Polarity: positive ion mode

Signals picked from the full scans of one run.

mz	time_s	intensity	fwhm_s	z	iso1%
483.466	955	1.5e1	8	-	-
725.686	955	1.5e1	3	-	-
614.553	956	5.6e1	6	-	-
537.515	956	4.2e1	3	-	-
383.300	956	4.1e1	2	-	-
665.659	956	3.9e1	7	-	-
530.468	956	2.3e1	4	-	-
143.957	956	6.7e1	16	-	-
672.627	956	4.5e1	7	-	-
542.561	956	3.7e1	7	-	-
472.469	956	1.8e1	5	-	-
338.336	957	6.0e1	5	-	-
146.982	957	2.7e1	7	-	-
701.647	957	2.7e1	8	-	-
744.718	957	2.4e1	4	-	-
727.691	957	1.8e1	4	-	-
609.598	957	5.1e1	11	-	-
688.659	957	4.9e1	6	-	-
539.533	957	4.5e1	5	-	-
653.660	957	2.8e1	4	-	-
509.474	957	2.7e1	10	-	-
671.601	957	2.2e1	3	-	-
732.727	957	2.1e1	7	-	-
110.017	957	1.9e1	4	-	-
752.679	957	1.8e1	6	-	-
660.634	958	5.7e1	3	-	-
619.581	958	5.1e1	4	-	-
535.491	958	4.7e1	19	-	-
690.668	958	4.7e1	9	-	-
547.490	958	3.2e1	9	-	-
650.645	958	8.1e1	12	-	-
596.588	958	7.7e1	7	-	-
577.535	958	5.8e1	22	-	-
642.582	958	4.9e1	8	-	-
631.578	958	4.9e1	13	-	-
666.662	958	4.7e1	4	-	-
684.625	958	4.5e1	4	-	-
397.284	958	4.1e1	6	-	-
714.676	958	3.1e1	5	-	-
691.659	958	2.5e1	3	-	-
103.954	958	2.3e1	24	-	-
464.397	958	2.3e1	4	-	-
570.472	958	2.3e1	5	-	-
482.458	959	4.1e1	8	-	-
527.533	959	3.0e1	4	-	-
653.683	959	2.1e1	5	-	-
731.699	959	1.8e1	7	-	-
339.334	959	1.7e1	9	-	-
526.517	959	6.7e1	7	-	-
534.489	959	6.6e1	12	-	-
525.503	959	4.8e1	7	-	-
673.629	959	2.5e1	4	-	-
693.696	959	2.3e1	6	-	-
515.336	959	1.7e1	3	-	-
567.561	960	6.8e1	6	-	-
184.981	960	5.7e1	10	-	-
498.493	960	5.7e1	14	-	-
633.598	960	5.2e1	19	-	-
621.599	960	5.0e1	2	-	-
541.537	960	4.0e1	11	-	-
141.955	960	3.5e1	7	-	-
545.471	960	2.2e1	4	-	-
529.530	960	1.8e1	4	-	-
610.618	960	7.9e1	4	-	-
648.622	960	6.9e1	11	-	-
549.503	960	4.4e1	18	-	-
513.506	960	2.2e1	3	-	-
521.483	960	2.1e1	3	-	-
719.686	960	1.6e1	2	-	-
560.508	961	6.2e1	35	-	-
678.668	961	5.5e1	9	-	-
136.020	961	2.0e1	4	-	-
715.683	961	2.0e1	7	-	-
530.455	961	1.9e1	4	-	-
579.556	961	8.4e1	33	-	-
548.510	961	8.1e1	12	-	-
679.682	961	3.2e1	4	-	-
505.433	961	1.7e1	5	-	-
546.494	962	5.8e1	8	-	-
656.591	962	4.8e1	6	-	-
661.625	962	3.8e1	4	-	-
698.645	962	3.3e1	6	-	-
456.446	962	1.7e1	4	-	-
766.715	962	1.6e1	4	-	-
458.461	962	1.5e1	10	-	-
649.636	962	5.1e1	5	-	-
482.459	962	4.2e1	4	-	-
141.978	962	3.3e1	4	-	-
742.714	962	2.7e1	3	-	-
543.442	962	1.6e1	4	-	-
226.948	963	7.2e1	8	-	-
581.572	963	5.8e1	5	-	-
670.608	963	5.0e1	6	-	-
666.670	963	4.8e1	3	-	-
523.494	963	4.4e1	17	-	-
293.277	963	3.5e1	6	-	-
511.489	963	3.4e1	9	-	-
710.667	963	2.5e1	6	-	-
500.502	963	2.3e1	14	-	-
630.580	963	7.7e1	3	-	-
157.081	964	7.0e1	32	-	-
496.474	964	5.6e1	13	-	-
494.454	964	4.2e1	17	-	-
706.700	964	3.1e1	5	-	-
625.625	964	3.0e1	6	-	-
646.606	965	8.1e1	5	1	64
644.598	965	6.5e1	23	-	-
146.977	965	4.2e1	16	-	-
142.990	965	1.4e1	5	-	-
556.563	965	3.9e1	5	-	-
742.686	965	2.3e1	4	-	-
110.016	965	1.9e1	13	-	-
355.274	965	1.7e1	8	-	-
646.614	966	7.4e1	29	-	-
660.622	966	7.1e1	13	-	-
537.507	966	4.3e1	11	-	-
498.486	966	4.1e1	7	-	-
675.647	966	3.6e1	9	-	-
545.489	966	2.0e1	5	-	-
619.417	966	1.7e1	4	-	-
490.430	966	1.5e1	4	-	-
635.611	966	5.0e1	9	-	-
688.655	966	4.8e1	16	-	-
555.557	966	4.7e1	11	-	-
528.539	966	3.0e1	3	-	-
691.684	966	2.6e1	7	-	-
638.637	967	8.2e1	10	-	-
565.543	967	5.8e1	5	-	-
684.634	967	4.6e1	9	-	-
702.661	967	4.3e1	7	-	-
514.523	967	3.1e1	3	-	-
497.484	967	2.3e1	3	-	-
515.505	967	1.9e1	3	-	-
674.648	967	5.9e1	6	-	-
605.566	967	5.6e1	10	-	-
551.521	967	5.5e1	8	-	-
430.905	967	5.0e1	14	-	-
506.457	967	4.5e1	8	-	-
615.557	967	3.1e1	8	-	-
486.482	967	2.4e1	11	-	-
548.505	968	8.1e1	28	-	-
591.558	968	5.7e1	10	-	-
642.586	968	5.6e1	7	-	-
666.675	968	4.9e1	4	-	-
143.959	968	3.4e1	3	-	-
700.655	968	3.3e1	8	-	-
362.928	968	2.7e1	3	-	-
495.474	968	2.0e1	4	-	-
597.475	968	1.4e1	4	-	-
607.590	968	6.9e1	16	-	-
553.538	968	6.1e1	5	-	-
718.698	968	3.7e1	12	1	62
694.699	968	3.5e1	4	-	-
544.475	968	2.5e1	7	-	-
627.531	968	2.1e1	3	-	-
492.447	969	3.2e1	16	-	-
507.469	969	2.4e1	6	-	-
574.521	969	7.3e1	9	-	-
668.625	969	3.6e1	4	-	-
657.591	969	3.2e1	9	-	-
535.484	969	3.1e1	8	-	-
717.676	969	1.8e1	5	-	-
557.565	969	1.6e1	5	-	-
664.659	970	6.5e1	9	-	-
157.078	970	6.4e1	6	-	-
534.493	970	6.0e1	4	-	-
621.589	970	5.2e1	8	-	-
640.573	970	3.9e1	7	-	-
565.535	970	5.4e1	4	-	-
572.503	970	4.6e1	5	-	-
584.586	970	3.9e1	3	-	-
716.687	970	3.5e1	9	-	-
566.860	970	2.6e1	5	-	-
113.011	970	1.8e1	7	-	-
593.574	971	7.2e1	4	-	-
588.540	971	7.2e1	17	-	-
676.655	971	6.6e1	21	-	-
605.556	971	6.5e1	4	-	-
670.605	971	4.3e1	8	-	-
665.672	971	3.2e1	4	-	-
186.979	971	1.8e1	5	-	-
522.490	971	7.8e1	10	-	-
560.501	971	6.1e1	5	1	52
678.666	971	5.8e1	3	-	-
586.517	971	4.9e1	7	-	-
338.334	971	4.7e1	25	-	-
337.318	971	4.4e1	3	-	-
146.980	971	3.8e1	5	-	-
509.469	971	2.8e1	6	-	-
533.462	971	2.3e1	5	-	-
571.585	971	1.8e1	7	-	-
158.963	972	4.6e1	3	-	-
577.546	972	4.5e1	6	-	-
645.589	972	4.5e1	7	-	-
523.484	972	3.2e1	5	-	-
543.558	972	1.5e1	7	-	-
610.611	972	8.3e1	14	-	-
650.647	972	7.7e1	10	-	-
666.660	972	4.9e1	3	-	-
563.524	972	4.4e1	4	-	-
